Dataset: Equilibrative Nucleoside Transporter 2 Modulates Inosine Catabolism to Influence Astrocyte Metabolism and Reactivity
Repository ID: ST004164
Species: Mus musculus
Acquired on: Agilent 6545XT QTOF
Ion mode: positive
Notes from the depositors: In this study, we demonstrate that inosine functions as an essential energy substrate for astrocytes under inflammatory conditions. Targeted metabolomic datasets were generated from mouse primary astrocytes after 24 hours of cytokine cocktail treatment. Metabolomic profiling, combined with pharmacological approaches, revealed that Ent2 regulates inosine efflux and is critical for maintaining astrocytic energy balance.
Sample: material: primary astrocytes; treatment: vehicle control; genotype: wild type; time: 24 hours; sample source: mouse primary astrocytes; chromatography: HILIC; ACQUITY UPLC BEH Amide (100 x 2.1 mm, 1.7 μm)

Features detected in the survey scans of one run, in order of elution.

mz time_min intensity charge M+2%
127.075 15.03 2.6e2 - -
245.196 15.05 4.6e2 - -
91.054 15.08 3.2e2 - -
146.925 15.09 3.1e2 - -
153.138 15.10 3.5e2 - -
152.070 15.11 4.0e2 - -
263.145 15.12 2.9e2 - -
156.139 15.13 2.3e2 - -
110.096 15.18 4.0e2 - -
124.076 15.18 3.8e2 - -
81.913 15.18 2.9e2 - -
104.071 15.18 2.5e2 - -
153.138 15.19 3.2e2 - -
399.346 15.19 2.7e2 - -
169.085 15.20 3.7e2 - -
91.054 15.20 2.7e2 - -
78.955 15.21 3.5e2 - -
73.084 15.23 3.7e2 - -
372.828 15.23 3.5e2 - -
124.086 15.25 3.8e2 - -
99.977 15.25 3.5e2 - -
241.002 15.25 2.8e2 - -
162.898 15.29 4.1e2 - -
126.021 15.30 2.9e2 - -
306.857 15.30 3.9e2 - -
174.160 15.30 3.2e2 - -
169.085 15.33 3.6e2 - -
225.131 15.33 3.0e2 - -
77.038 15.33 2.8e2 - -
104.071 15.33 2.5e2 - -
222.112 15.34 3.9e2 - -
278.954 15.34 2.3e2 - -
124.076 15.34 3.1e2 - -
263.145 15.35 3.3e2 - -
99.978 15.37 3.3e2 - -
143.018 15.38 4.0e2 - -
372.829 15.39 2.7e2 - -
115.076 15.41 3.7e2 - -
75.092 15.43 3.6e2 - -
73.084 15.44 3.4e2 - -
117.110 15.44 3.3e2 - -
104.071 15.45 3.6e2 - -
241.001 15.46 2.8e2 - -
101.008 15.48 3.7e2 - -
91.054 15.49 3.0e2 - -
169.085 15.51 3.9e2 - -
99.978 15.51 3.7e2 - -
225.131 15.51 3.7e2 - -
109.100 15.54 3.2e2 - -
152.070 15.55 4.2e2 - -
78.956 15.55 3.6e2 - -
149.023 15.56 3.0e2 - -
122.096 15.56 2.8e2 - -
77.038 15.58 3.3e2 - -
399.346 15.58 3.1e2 - -
102.968 15.59 2.9e2 - -
195.138 15.60 2.8e2 - -
421.327 15.62 3.3e2 - -
126.021 15.63 3.0e2 - -
143.117 15.63 2.6e2 - -
137.096 15.64 4.1e2 - -
74.096 15.64 3.9e2 - -
139.075 15.64 3.3e2 - -
91.054 15.64 3.1e2 - -
109.100 15.65 3.6e2 - -
112.095 15.65 3.5e2 - -
184.180 15.69 2.9e2 - -
241.002 15.73 3.6e2 - -
139.094 15.73 3.4e2 - -
124.076 15.73 3.1e2 - -
157.975 15.74 3.2e2 - -
99.972 15.75 3.2e2 - -
102.968 15.76 2.8e2 - -
73.084 15.77 3.4e2 - -
82.065 15.79 2.8e2 - -
149.023 15.80 2.9e2 - -
234.917 15.81 3.4e2 - -
97.065 15.83 8.3e2 - -
112.095 15.83 3.1e2 - -
93.070 15.85 3.7e2 - -
146.925 15.85 3.2e2 - -
288.288 15.85 3.1e2 - -
183.101 15.86 3.2e2 - -
109.064 15.86 2.7e2 - -
81.913 15.87 3.2e2 - -
393.286 15.87 3.0e2 - -
99.973 15.87 3.0e2 - -
157.975 15.90 3.0e2 - -
